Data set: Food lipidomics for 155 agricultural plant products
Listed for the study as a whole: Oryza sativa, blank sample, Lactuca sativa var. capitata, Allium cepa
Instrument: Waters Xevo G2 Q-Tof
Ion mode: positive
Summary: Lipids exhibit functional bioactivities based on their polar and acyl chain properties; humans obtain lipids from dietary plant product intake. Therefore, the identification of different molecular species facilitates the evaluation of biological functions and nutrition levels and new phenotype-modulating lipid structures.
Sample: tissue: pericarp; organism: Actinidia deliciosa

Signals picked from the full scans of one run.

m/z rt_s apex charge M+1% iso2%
437.342 91 3.4e2 - - -
747.589 91 3.0e2 - - -
149.023 92 5.3e2 - - -
470.844 92 3.4e2 - - -
448.324 92 2.9e2 - - -
181.124 92 2.8e2 - - -
835.622 92 7.3e2 - - -
834.624 92 6.3e2 - - -
188.961 92 5.0e2 - - -
169.122 92 4.3e2 - - -
472.347 93 3.6e2 - - -
747.557 93 4.5e2 - - -
111.091 93 3.2e2 - - -
521.371 93 5.9e2 - - -
439.820 93 3.5e2 2 58 -
751.423 94 6.9e2 - - -
188.957 94 5.6e2 - - -
804.564 94 3.2e2 - - -
557.445 94 5.1e2 - - -
513.418 95 4.1e2 - - -
590.436 95 3.4e2 - - -
199.169 95 3.6e2 - - -
635.396 95 3.4e2 - - -
834.600 95 5.7e2 - - -
170.130 96 4.4e2 - - -
118.088 96 3.9e2 - - -
417.815 96 3.2e2 - - -
521.338 96 6.1e2 - - -
499.374 96 3.1e2 - - -
752.425 96 3.4e2 - - -
751.434 97 5.8e2 1 67 -
188.960 97 5.4e2 - - -
170.134 97 4.5e2 - - -
746.560 97 9.7e2 1 53 27
790.597 97 6.3e2 - - -
190.957 97 5.9e2 - - -
477.358 97 3.1e2 - - -
834.612 97 4.9e2 - - -
147.934 98 5.7e2 - - -
301.213 98 4.3e2 - - -
791.591 98 3.2e2 - - -
583.411 98 5.8e2 - - -
171.151 99 6.5e2 1 21 -
170.126 99 4.4e2 - - -
513.407 99 5.5e2 - - -
848.612 100 5.5e2 - - -
659.509 100 5.2e2 - - -
227.201 100 3.3e2 - - -
199.165 100 3.2e2 - - -
893.649 100 4.2e2 - - -
477.338 100 3.5e2 - - -
301.207 100 2.9e2 - - -
291.230 100 7.5e2 - - -
628.448 100 5.9e2 - - -
403.231 100 4.1e2 - - -
111.092 100 3.7e2 - - -
584.415 100 3.4e2 - - -
760.586 100 2.8e2 - - -
171.147 100 6.1e2 - - -
188.958 100 5.4e2 - - -
149.023 100 5.0e2 - - -
291.234 101 8.4e2 - - -
215.008 101 4.6e2 - - -
747.559 101 4.3e2 - - -
499.371 101 4.1e2 - - -
456.357 101 5.6e2 1 28 -
301.218 101 5.1e2 - - -
197.002 101 3.3e2 - - -
528.393 101 3.2e2 - - -
702.544 101 9.0e2 - - -
447.323 101 2.9e2 - - -
207.162 102 3.9e2 - - -
241.208 102 3.4e2 - - -
446.826 102 2.9e2 - - -
475.371 102 5.0e2 - - -
513.408 102 3.6e2 - - -
521.350 102 9.3e2 - - -
478.291 102 6.3e2 - - -
848.625 102 5.4e2 1 49 -
600.465 102 5.0e2 - - -
660.503 102 4.8e2 - - -
512.418 103 8.8e2 - - -
456.355 103 5.6e2 - - -
409.346 103 5.0e2 - - -
570.471 103 3.8e2 - - -
301.217 103 3.1e2 - - -
213.185 103 2.9e2 - - -
302.305 103 2.9e2 - - -
491.390 103 3.5e2 - - -
205.159 103 3.5e2 - - -
618.397 103 3.4e2 - - -
774.540 103 5.8e2 - - -
188.953 103 5.2e2 - - -
504.406 103 3.9e2 - - -
532.431 103 3.4e2 - - -
149.933 104 5.4e2 - - -
521.336 104 6.8e2 - - -
615.472 104 6.0e2 - - -
556.448 104 4.4e2 - - -
475.362 104 3.2e2 - - -
111.117 104 3.1e2 - - -
478.283 104 9.5e2 - - -
495.345 104 9.1e2 - - -
190.961 104 6.1e2 - - -
539.357 104 3.8e2 - - -
129.104 104 3.2e2 - - -
805.599 104 3.0e2 - - -
495.336 105 8.4e2 1 49 -
468.387 105 7.3e2 - - -
215.017 105 5.5e2 - - -
618.430 105 4.4e2 - - -
584.424 105 4.4e2 - - -
199.171 105 4.0e2 - - -
437.339 105 3.6e2 - - -
518.317 105 3.1e2 - - -
326.375 105 6.4e2 - - -
171.134 105 4.1e2 - - -
407.332 105 3.5e2 - - -
391.283 105 3.4e2 - - -
171.149 105 6.4e2 - - -
804.605 105 5.9e2 - - -
556.438 105 3.5e2 - - -
215.022 105 2.9e2 - - -
716.558 106 4.0e2 - - -
513.345 106 3.2e2 - - -
615.490 106 8.0e2 - - -
490.386 106 6.6e2 - - -
424.361 106 5.0e2 - - -
538.354 106 3.0e2 - - -
506.381 106 3.0e2 - - -
730.537 106 4.4e2 - - -
702.525 106 4.2e2 - - -
188.956 107 4.6e2 - - -
672.509 107 3.1e2 - - -
155.114 107 5.7e2 - - -
424.369 107 7.4e2 - - -
876.614 107 4.9e2 - - -
169.137 107 3.3e2 - - -
760.579 108 8.7e2 - - -
190.956 108 5.4e2 - - -
453.339 108 3.8e2 - - -
717.541 108 4.1e2 - - -
547.346 108 7.5e2 - - -
686.498 108 2.9e2 - - -
672.523 109 3.9e2 - - -
170.134 109 3.5e2 - - -
473.376 109 3.3e2 - - -
547.361 109 9.2e2 - - -
513.356 109 6.0e2 - - -
620.423 109 4.0e2 - - -
207.160 109 3.1e2 - - -
547.376 109 9.5e2 - - -
621.407 109 4.3e2 - - -
604.448 109 3.1e2 - - -
574.347 110 6.8e2 - - -
619.391 110 6.0e2 - - -
717.559 110 4.1e2 - - -
642.465 110 2.9e2 - - -
527.445 110 6.7e2 - - -
472.351 110 3.6e2 - - -
618.384 110 3.3e2 - - -
301.223 110 3.3e2 - - -
213.182 110 3.2e2 - - -
295.218 111 4.2e2 - - -
229.232 111 8.2e2 - - -
513.346 111 5.8e2 - - -
188.959 111 5.6e2 - - -
170.128 111 4.8e2 - - -
207.154 111 4.3e2 - - -
199.168 111 4.0e2 - - -
149.927 111 4.7e2 - - -
673.520 111 4.2e2 - - -
742.469 112 6.2e2 - - -
320.206 112 3.4e2 - - -
642.487 112 3.3e2 - - -
748.425 112 2.9e2 - - -
471.343 112 1.0e3 - - -
717.546 112 5.6e2 - - -
761.572 112 3.7e2 - - -
501.355 112 3.3e2 - - -
474.369 112 3.0e2 - - -
139.119 112 3.3e2 - - -
617.394 112 3.2e2 - - -
527.427 113 5.4e2 - - -
760.571 113 4.9e2 - - -
149.932 113 7.4e2 - - -
467.346 113 6.9e2 - - -
483.402 113 5.1e2 - - -
515.380 113 5.3e2 - - -
149.023 113 4.7e2 - - -
520.337 113 3.6e2 - - -
199.171 114 4.1e2 - - -
673.521 114 5.2e2 - - -
170.127 114 5.1e2 - - -
301.216 114 3.8e2 - - -
169.131 114 3.2e2 - - -
207.151 114 3.1e2 - - -
437.337 114 8.2e2 - - -
530.380 114 3.1e2 - - -
618.431 114 7.5e2 - - -
473.367 114 6.0e2 - - -
472.359 114 4.0e2 - - -
391.277 114 3.3e2 - - -
774.578 115 3.6e2 - - -
169.136 115 3.9e2 - - -
513.361 115 3.2e2 - - -
389.300 115 2.9e2 - - -
501.377 115 7.8e2 - - -
774.601 115 3.6e2 - - -
457.368 115 3.3e2 - - -
584.470 115 2.8e2 - - -
629.494 116 4.8e2 - - -
452.379 116 3.2e2 - - -
474.358 116 3.9e2 - - -
673.514 116 3.7e2 - - -
515.368 116 6.3e2 - - -
319.284 117 5.8e2 - - -
215.020 117 4.9e2 - - -
171.145 118 7.8e2 - - -
466.385 118 4.4e2 - - -
516.371 118 3.8e2 - - -
111.093 118 3.3e2 - - -
421.354 118 3.2e2 - - -
435.341 118 1.0e3 - - -
584.475 118 9.2e2 - - -
170.124 118 4.5e2 - - -
201.159 119 3.1e2 - - -
501.379 119 5.7e2 - - -
188.960 119 4.9e2 - - -
147.932 119 7.6e2 - - -
585.464 119 6.0e2 - - -
251.183 119 3.8e2 - - -
421.355 119 3.2e2 - - -
629.515 119 2.9e2 - - -
190.957 119 6.3e2 - - -
425.338 119 4.2e2 - - -
574.436 120 6.4e2 - - -
585.476 120 5.2e2 - - -
215.017 120 4.4e2 - - -
307.208 120 3.9e2 - - -
453.340 120 3.5e2 - - -
584.433 120 3.4e2 - - -
454.329 120 3.0e2 - - -
274.159 120 5.5e2 - - -
203.181 120 5.1e2 - - -
523.359 121 7.2e2 - - -
275.258 121 4.6e2 - - -
249.181 121 3.8e2 - - -
501.368 121 3.3e2 - - -
628.520 121 3.1e2 - - -
498.358 121 9.4e2 - - -
191.178 121 5.3e2 - - -
523.347 121 5.3e2 - - -
149.024 121 4.6e2 - - -
501.390 121 3.4e2 - - -
421.348 121 2.8e2 - - -
188.955 122 6.3e2 - - -
203.176 122 5.2e2 - - -
686.529 122 2.8e2 - - -
189.164 122 5.0e2 - - -
530.393 122 5.0e2 - - -
139.046 122 3.2e2 - - -
453.333 122 8.8e2 - - -
215.024 122 4.5e2 - - -
706.467 122 3.1e2 - - -
170.130 122 7.2e2 - - -
480.301 122 3.6e2 - - -
301.216 122 3.1e2 - - -
500.386 123 4.0e2 - - -
300.285 123 3.2e2 - - -
516.374 123 8.0e2 - - -
540.441 123 7.7e2 - - -
171.149 123 6.4e2 - - -
149.029 124 7.9e2 - - -
215.017 124 6.4e2 - - -
486.371 124 3.9e2 - - -
409.343 124 3.6e2 1 34 -
411.333 124 3.1e2 - - -
169.136 124 3.2e2 - - -
377.319 124 2.9e2 - - -
706.469 125 6.9e2 - - -
170.131 125 5.2e2 - - -
442.352 125 5.2e2 - - -
574.442 125 4.7e2 - - -
678.480 125 7.2e2 - - -
650.447 125 5.3e2 - - -
409.349 125 4.3e2 - - -
375.288 125 3.1e2 - - -
219.171 125 6.1e2 - - -
469.358 125 5.1e2 - - -
336.326 125 4.0e2 - - -
720.528 125 3.1e2 1 45 -
497.360 126 9.8e2 - - -
147.931 126 7.5e2 - - -
469.365 126 6.0e2 - - -
203.179 126 5.6e2 - - -
496.337 126 4.8e2 - - -
677.499 126 3.6e2 - - -
199.166 126 5.9e2 - - -
255.237 126 3.7e2 - - -
496.424 127 3.9e2 - - -
641.381 127 9.6e2 - - -
678.467 127 6.9e2 - - -
650.413 127 3.5e2 - - -
188.960 127 7.5e2 - - -
540.436 127 4.8e2 - - -
908.541 127 4.5e2 - - -
375.287 128 9.1e2 - - -
676.504 128 7.1e2 - - -
190.957 128 5.5e2 - - -
199.171 128 3.1e2 - - -
190.960 128 4.5e2 - - -
632.469 129 1.0e3 - - -
641.375 129 7.4e2 - - -
179.072 129 4.5e2 - - -
358.369 129 4.2e2 - - -
456.353 129 4.1e2 - - -
169.137 129 3.5e2 - - -
924.579 129 3.4e2 - - -
666.440 129 3.3e2 - - -
295.227 129 3.0e2 - - -
924.538 129 2.9e2 - - -
411.327 130 6.3e2 - - -
624.429 130 4.5e2 - - -
624.438 130 6.4e2 1 56 -
1131.759 130 4.2e2 - - -
589.449 131 6.6e2 - - -
633.466 131 3.5e2 - - -
263.236 133 6.3e2 - - -
515.380 133 5.6e2 - - -
170.127 133 3.8e2 - - -
515.367 134 6.9e2 - - -
114.092 134 3.4e2 - - -
589.432 135 3.0e2 - - -
501.398 135 8.7e2 - - -
619.436 135 3.2e2 - - -
188.956 137 4.6e2 - - -
337.245 137 2.8e2 - - -
513.358 137 9.1e2 - - -
185.117 137 6.8e2 - - -
483.368 137 4.4e2 - - -
530.394 138 3.7e2 - - -
483.384 139 4.7e2 - - -
171.149 140 6.6e2 - - -
593.281 140 6.5e2 - - -
155.117 140 3.5e2 - - -
573.418 140 3.5e2 - - -
412.351 140 2.9e2 - - -
560.431 140 9.4e2 - - -
440.339 140 4.2e2 - - -
411.364 141 4.5e2 - - -
183.098 141 4.2e2 - - -
513.344 141 4.2e2 - - -
746.498 141 4.1e2 - - -
731.442 141 4.0e2 - - -
474.393 141 3.5e2 - - -
497.362 142 8.2e2 - - -
413.346 142 5.3e2 - - -
170.131 142 5.1e2 - - -
712.631 142 5.0e2 - - -
191.182 142 3.8e2 - - -
646.493 142 3.1e2 - - -
512.517 143 9.7e2 - - -
414.363 144 7.2e2 - - -
227.129 144 5.2e2 - - -
321.221 144 3.6e2 - - -
525.379 145 8.6e2 - - -
199.169 145 3.6e2 - - -
129.103 145 3.6e2 - - -
581.399 145 3.1e2 - - -
147.934 145 7.7e2 - - -
188.961 145 7.4e2 - - -
601.417 145 7.2e2 - - -
619.426 145 6.7e2 - - -
483.379 145 4.8e2 - - -
111.093 145 3.6e2 - - -
601.426 146 4.1e2 - - -
343.265 146 3.2e2 - - -
495.345 146 4.5e2 - - -
529.414 146 4.4e2 - - -
412.338 146 3.2e2 - - -
559.440 146 6.7e2 - - -
514.415 146 5.8e2 1 32 -
580.403 147 4.7e2 - - -
448.380 147 2.9e2 - - -
414.321 147 3.5e2 - - -
149.029 147 3.3e2 - - -
177.092 147 6.4e2 - - -
191.108 147 4.9e2 - - -
317.249 147 3.6e2 - - -
285.217 147 3.2e2 - - -
357.283 148 6.3e2 1 29 -
453.357 148 4.1e2 - - -
514.425 148 2.9e2 - - -
414.313 148 1.0e3 - - -
215.022 148 4.5e2 - - -
118.084 148 3.8e2 - - -
455.347 148 2.8e2 - - -
269.253 149 5.2e2 - - -
397.310 149 4.4e2 - - -
